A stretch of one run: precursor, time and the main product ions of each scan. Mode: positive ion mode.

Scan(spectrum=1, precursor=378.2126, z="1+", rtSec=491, peaks={319.1585: 1.00, 360.2930: 0.76, 361.1348: 0.57, 115.0901: 0.48, 99.0855: 0.45, 113.0741: 0.31, 157.1020: 0.30, 97.0633: 0.27, 141.1688: 0.24, 343.2094: 0.23, 101.1171: 0.22, 123.1393: 0.20, 248.1364: 0.20, 318.3126: 0.17, 231.2086: 0.16, 137.0787: 0.15, 111.1380: 0.14, 142.1302: 0.14, 289.2543: 0.10, 290.2435: 0.10, 85.0786: 0.10, 342.3603: 0.09, 359.2790: 0.09, 125.1224: 0.09, 320.3240: 0.07, 171.2160: 0.07, 363.3348: 0.06, 301.2195: 0.06})

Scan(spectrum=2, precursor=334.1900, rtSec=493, peaks={317.1340: 1.00, 316.1946: 0.72, 157.1645: 0.40, 101.1236: 0.33, 171.1780: 0.28, 115.1383: 0.28, 298.9507: 0.26, 97.1059: 0.26, 169.1404: 0.24, 167.2169: 0.21, 109.1299: 0.17, 149.1220: 0.17, 113.0696: 0.14, 183.2337: 0.14, 215.0997: 0.13, 204.1620: 0.12, 332.2468: 0.11, 155.1749: 0.10, 131.1690: 0.09, 274.0670: 0.09, 290.1739: 0.08, 125.0935: 0.08, 181.0407: 0.08, 72.9824: 0.07, 257.0620: 0.07, 141.1761: 0.07, 291.1675: 0.06, 271.2925: 0.06})

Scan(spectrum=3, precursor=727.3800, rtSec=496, peaks={669.3318: 1.00, 613.2681: 0.38, 727.3858: 0.24, 369.1824: 0.12, 123.0418: 0.06, 557.2073: 0.04, 237.1085: 0.04, 223.0952: 0.04, 137.0579: 0.04, 181.0835: 0.03, 307.1433: 0.03, 365.1802: 0.03, 280.2417: 0.03, 337.1640: 0.03, 707.3835: 0.03, 614.9349: 0.03, 395.7523: 0.02, 482.4191: 0.02, 596.4210: 0.02, 394.8965: 0.02, 241.8965: 0.02})

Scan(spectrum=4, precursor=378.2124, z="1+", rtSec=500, peaks={319.2260: 1.00, 360.1764: 0.20, 361.1671: 0.19, 99.1142: 0.12, 115.0518: 0.08, 113.0627: 0.08, 157.0856: 0.07, 248.2238: 0.07, 141.0954: 0.06, 123.0775: 0.06, 343.2050: 0.05, 320.2423: 0.05, 318.1634: 0.05, 155.1458: 0.04, 101.0816: 0.04, 337.3456: 0.04, 327.0745: 0.03, 111.1189: 0.03, 195.2263: 0.03, 290.2617: 0.03, 153.1747: 0.02, 220.1837: 0.02, 342.2185: 0.02, 142.1805: 0.02, 171.1321: 0.02, 139.1473: 0.02, 332.2902: 0.02, 196.1549: 0.02})

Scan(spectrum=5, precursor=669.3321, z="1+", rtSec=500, peaks={369.1826: 1.00, 613.2689: 1.00, 557.2066: 0.55, 669.3310: 0.47, 313.1200: 0.29, 181.0261: 0.17, 283.1094: 0.12, 245.0939: 0.07, 501.1447: 0.04, 383.1989: 0.04, 339.1721: 0.03, 227.0465: 0.03, 353.1881: 0.02, 189.0310: 0.02, 297.1258: 0.02, 295.1105: 0.01, 327.1356: 0.01, 257.0584: 0.01, 147.1172: 0.01, 231.0771: 0.01, 175.0159: 0.01})

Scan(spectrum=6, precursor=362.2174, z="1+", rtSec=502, peaks={345.2154: 1.00, 344.2991: 0.36, 303.2381: 0.27, 99.0421: 0.21, 157.1200: 0.16, 113.0930: 0.12, 101.1150: 0.11, 302.2593: 0.10, 327.2548: 0.09, 299.2095: 0.08, 115.1160: 0.08, 123.0673: 0.07, 180.9417: 0.06, 232.1963: 0.05, 334.1860: 0.05, 215.1949: 0.04, 171.1730: 0.04, 320.1884: 0.04, 319.1590: 0.04, 343.1858: 0.04, 304.3210: 0.04, 260.3004: 0.03, 151.1372: 0.03, 179.2014: 0.03, 141.1383: 0.03, 305.3454: 0.03, 95.1154: 0.03, 169.0407: 0.03})

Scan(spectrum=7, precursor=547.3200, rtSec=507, peaks={529.4161: 1.00, 433.2950: 0.24, 530.3248: 0.20, 487.1619: 0.12, 417.3193: 0.11, 511.3214: 0.10, 528.5826: 0.09, 415.2964: 0.09, 489.3369: 0.06, 483.6584: 0.06, 459.2650: 0.05, 512.3093: 0.05, 503.3250: 0.04, 485.3603: 0.04, 488.2793: 0.04, 501.3505: 0.04, 493.3579: 0.04, 538.8443: 0.03, 431.3799: 0.03, 473.2546: 0.03, 515.3621: 0.03, 443.1388: 0.03, 447.2110: 0.03, 361.1814: 0.03, 347.2797: 0.03, 475.1918: 0.03, 403.3031: 0.03, 401.2793: 0.02})

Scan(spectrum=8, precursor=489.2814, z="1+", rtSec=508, peaks={471.3713: 1.00, 480.7776: 0.32, 472.2454: 0.32, 429.1624: 0.15, 401.1646: 0.15, 453.4347: 0.12, 431.3659: 0.08, 359.2552: 0.07, 443.3688: 0.07, 454.2894: 0.06, 361.2138: 0.04, 385.3807: 0.04, 433.3380: 0.04, 373.3103: 0.04, 293.1078: 0.04, 275.1898: 0.03, 349.0518: 0.03, 329.2432: 0.03, 123.0123: 0.03, 357.1237: 0.03, 341.2187: 0.03, 427.3696: 0.03, 317.2352: 0.03, 169.0908: 0.03, 444.5045: 0.03, 473.2870: 0.03, 345.1828: 0.03, 377.0822: 0.03})

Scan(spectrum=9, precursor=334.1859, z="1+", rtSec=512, peaks={317.1745: 1.00, 316.2710: 0.97, 97.0940: 0.37, 299.1757: 0.35, 101.1280: 0.33, 169.1324: 0.32, 115.1431: 0.28, 157.0196: 0.25, 171.1786: 0.24, 99.0798: 0.20, 274.1798: 0.19, 123.0764: 0.18, 167.1506: 0.16, 111.1329: 0.15, 149.0910: 0.15, 215.1719: 0.13, 81.0053: 0.12, 306.2630: 0.11, 139.1548: 0.11, 109.1145: 0.11, 298.2570: 0.10, 257.1498: 0.09, 240.2492: 0.07, 177.2200: 0.07, 288.3533: 0.07, 155.1127: 0.07, 289.2592: 0.07, 83.0632: 0.07})

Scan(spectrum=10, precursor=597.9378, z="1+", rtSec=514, peaks={123.0414: 1.00, 318.2176: 0.46, 274.2069: 0.43, 195.0986: 0.42, 104.1067: 0.41, 251.1241: 0.39, 295.1595: 0.37, 184.0748: 0.33, 213.7808: 0.31, 479.3448: 0.29, 185.1805: 0.29, 476.8373: 0.29, 290.7080: 0.28, 323.1484: 0.28, 252.7330: 0.28, 129.9749: 0.27, 211.9081: 0.25, 129.9809: 0.25})

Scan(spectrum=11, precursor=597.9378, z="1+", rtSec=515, peaks={537.8303: 1.00, 581.4509: 0.98, 579.4838: 0.77, 580.4057: 0.70, 467.2971: 0.25, 539.2665: 0.22, 353.2227: 0.15, 468.3151: 0.14, 509.3553: 0.13, 523.3329: 0.13, 295.2074: 0.13, 409.2126: 0.13, 540.2549: 0.12, 563.3986: 0.11, 521.4277: 0.10, 309.1699: 0.10, 293.2527: 0.10, 465.4146: 0.10, 367.2264: 0.10, 253.1415: 0.10, 351.1213: 0.10, 195.1543: 0.09, 561.5323: 0.09, 381.2710: 0.09, 553.3923: 0.09, 562.4691: 0.08, 337.2407: 0.08, 453.3504: 0.08})

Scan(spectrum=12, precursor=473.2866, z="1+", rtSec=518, peaks={455.3377: 1.00, 456.2489: 0.53, 413.2160: 0.30, 438.2216: 0.21, 385.2334: 0.19, 415.1600: 0.18, 437.2921: 0.18, 343.1119: 0.17, 417.2205: 0.16, 255.1847: 0.13, 269.2416: 0.12, 341.2310: 0.12, 429.2592: 0.10, 399.0725: 0.09, 454.5456: 0.09, 327.2129: 0.08, 397.3067: 0.07, 427.3158: 0.07, 297.0415: 0.07, 445.3130: 0.07, 428.2328: 0.07, 267.1693: 0.07, 181.0629: 0.07, 211.1314: 0.06, 431.5119: 0.06, 253.1745: 0.06, 369.2665: 0.06, 197.1253: 0.06})

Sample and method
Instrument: LTQ Velos ETD
Run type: pooled QC
Method: LC-MS/MS lipidomics positive mode
Title: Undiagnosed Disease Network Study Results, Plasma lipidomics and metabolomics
